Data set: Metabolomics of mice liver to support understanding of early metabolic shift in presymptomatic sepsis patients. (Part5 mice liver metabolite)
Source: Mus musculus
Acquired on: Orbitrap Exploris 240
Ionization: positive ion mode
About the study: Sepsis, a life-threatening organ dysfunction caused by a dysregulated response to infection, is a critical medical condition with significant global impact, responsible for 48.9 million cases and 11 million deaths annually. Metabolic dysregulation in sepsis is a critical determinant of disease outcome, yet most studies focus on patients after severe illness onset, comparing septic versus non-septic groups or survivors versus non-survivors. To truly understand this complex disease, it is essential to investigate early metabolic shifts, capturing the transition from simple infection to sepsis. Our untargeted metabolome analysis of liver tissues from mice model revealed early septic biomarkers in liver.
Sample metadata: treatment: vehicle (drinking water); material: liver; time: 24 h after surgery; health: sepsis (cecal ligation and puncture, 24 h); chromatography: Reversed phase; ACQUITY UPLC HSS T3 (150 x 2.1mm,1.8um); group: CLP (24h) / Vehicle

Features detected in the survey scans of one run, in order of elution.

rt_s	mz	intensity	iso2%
327	298.115	1.2e5	-
327	494.746	1.2e5	-
327	430.224	7.0e4	-
328	252.109	9.2e5	-
328	318.202	2.4e5	-
328	136.062	2.3e5	-
328	104.053	1.8e5	-
328	288.203	2.8e5	-
328	144.138	1.2e5	-
328	281.113	1.1e5	-
328	465.293	1.1e5	-
328	100.112	1.0e5	-
329	489.778	1.5e5	-
329	326.854	1.1e5	-
329	340.198	7.2e4	-
330	332.170	5.3e5	-
330	501.253	2.3e5	-
330	239.149	2.3e5	-
330	256.175	1.5e5	-
330	252.159	7.2e5	-
330	304.175	6.3e5	-
330	267.097	4.6e5	-
330	120.044	2.1e5	-
330	215.139	1.3e5	-
330	418.230	7.1e4	-
331	156.104	5.8e5	-
331	137.087	5.3e5	-
331	401.185	5.1e5	-
331	484.756	2.9e5	-
331	175.134	2.6e5	-
331	138.093	2.6e5	-
331	823.343	1.7e5	-
331	446.183	1.6e5	-
331	136.081	1.5e5	-
331	109.092	1.5e5	-
331	291.064	1.5e5	-
331	129.128	1.3e5	-
331	296.043	1.0e5	-
331	258.089	9.9e4	-
331	155.097	9.7e4	-
331	403.185	9.7e4	-
331	113.087	8.7e4	-
332	126.118	4.1e5	-
332	274.213	2.0e5	-
332	416.227	1.9e5	-
332	172.124	1.4e5	-
332	231.134	1.3e5	-
332	195.112	1.2e5	-
332	243.097	1.1e5	-
332	315.064	8.5e4	-
332	391.996	8.2e4	-
332	273.054	7.4e4	-
332	221.095	6.0e5	-
332	567.877	3.4e5	-
332	100.076	2.1e5	-
332	104.053	2.0e5	-
332	544.769	1.3e5	-
332	360.214	1.3e5	-
332	225.196	1.1e5	-
333	251.106	2.0e5	-
333	378.920	1.0e5	-
333	667.844	7.9e4	-
334	307.708	5.3e5	-
334	233.150	2.7e5	-
334	209.102	2.6e5	-
334	373.281	2.5e5	-
334	348.202	1.6e5	-
334	421.256	9.9e4	-
334	121.084	9.2e5	-
334	188.068	6.4e5	-
334	378.212	4.6e5	-
334	149.060	4.5e5	-
334	266.011	3.7e5	-
334	131.049	2.7e5	-
334	375.224	2.7e5	-
334	487.256	1.3e5	-
334	103.054	1.3e5	-
334	188.092	1.2e5	-
335	249.127	5.0e5	-
335	208.133	2.6e5	-
335	163.097	7.3e4	-
336	384.772	2.8e5	-
336	418.753	1.3e5	-
336	256.850	7.1e4	-
336	643.391	4.3e5	-
336	429.263	2.9e5	-
336	300.217	2.2e5	-
336	221.170	1.2e5	-
337	359.104	1.0e5	-
338	117.959	7.1e5	-
338	133.061	6.1e5	-
338	306.112	4.8e5	-
338	369.255	2.5e5	-
338	222.149	2.2e5	-
338	260.160	2.1e5	-
338	328.094	1.8e5	-
338	631.792	1.6e5	-
338	264.159	1.1e5	-
338	409.245	7.5e4	-
338	485.359	8.4e5	-
338	316.212	8.3e5	-
338	302.219	1.9e5	-
338	203.139	1.3e5	-
338	530.264	9.1e4	-
338	136.112	7.7e4	-
339	295.129	3.1e5	-
339	275.100	2.6e5	-
339	136.076	1.3e5	-
339	290.171	9.5e4	-
340	302.196	7.5e5	-
340	80.049	6.1e5	-
340	153.041	2.4e5	-
340	291.070	2.0e5	-
340	269.088	1.2e5	-
340	417.246	8.0e4	-
341	89.060	7.0e5	-
341	133.086	5.9e5	-
341	281.150	5.0e5	-
341	217.105	2.9e5	-
341	177.112	2.5e5	-
341	390.187	9.4e4	-
341	398.141	7.7e4	-
341	219.134	7.8e5	-
341	477.292	5.2e5	-
341	378.212	1.6e5	-
341	241.215	1.4e5	-
342	251.077	4.1e5	-
342	137.046	4.0e5	-
342	377.146	3.9e5	-
342	494.261	2.3e5	-
342	273.059	1.6e5	-
342	292.132	9.7e4	-
342	324.155	7.3e4	-
343	382.179	1.9e5	-
343	468.245	1.5e5	-
343	248.113	1.4e5	-
343	318.191	1.0e5	-
343	616.322	2.3e5	-
344	203.139	6.6e5	-
344	246.145	3.5e5	-
344	421.275	8.6e4	-
345	340.198	1.2e5	-
345	413.607	1.2e5	-
345	331.234	1.1e5	-
345	315.109	8.9e4	-
345	161.071	7.6e4	-
346	256.850	3.4e5	-
346	300.202	3.1e5	-
346	264.873	1.7e5	-
346	283.175	1.7e5	-
346	373.281	8.0e4	-
346	430.230	1.9e5	-
346	281.150	1.4e5	-
346	302.160	1.1e5	-
346	365.182	1.0e5	-
346	372.170	7.0e4	-
347	90.055	3.0e5	-
347	283.104	2.0e5	-
347	261.144	1.7e5	-
347	423.224	1.3e5	-
348	202.107	8.0e5	-
348	350.153	4.0e5	16
348	243.134	3.5e5	-
348	184.097	2.7e5	-
348	258.074	2.3e5	-
348	360.214	9.5e4	-
348	282.142	7.2e4	-
348	240.079	8.5e5	-
348	237.123	8.4e5	-
348	269.159	4.4e5	-
348	629.670	1.3e5	-
348	120.081	1.1e5	-
349	196.097	5.3e5	-
349	249.127	3.0e5	-
349	179.070	1.5e5	-
349	384.115	9.8e4	-
349	136.076	7.2e4	-
350	206.139	2.1e5	-
350	265.122	1.7e5	-
350	234.177	1.4e5	-
350	467.348	9.5e4	-
350	221.170	4.4e5	-
350	189.123	2.3e5	-
350	229.155	1.5e5	-
351	254.094	4.4e5	-
351	659.372	3.8e5	-
351	223.108	3.7e5	-
351	477.234	2.4e5	-
351	256.091	1.5e5	-
351	354.195	1.1e5	-
351	247.129	9.1e4	-
352	132.102	2.9e5	-
352	501.314	1.9e5	-
352	373.244	1.7e5	-
352	208.097	1.4e5	-
352	551.249	1.2e5	-
353	300.217	4.1e5	-
353	252.109	1.4e5	-
354	256.850	6.0e5	-
354	589.260	1.6e5	-
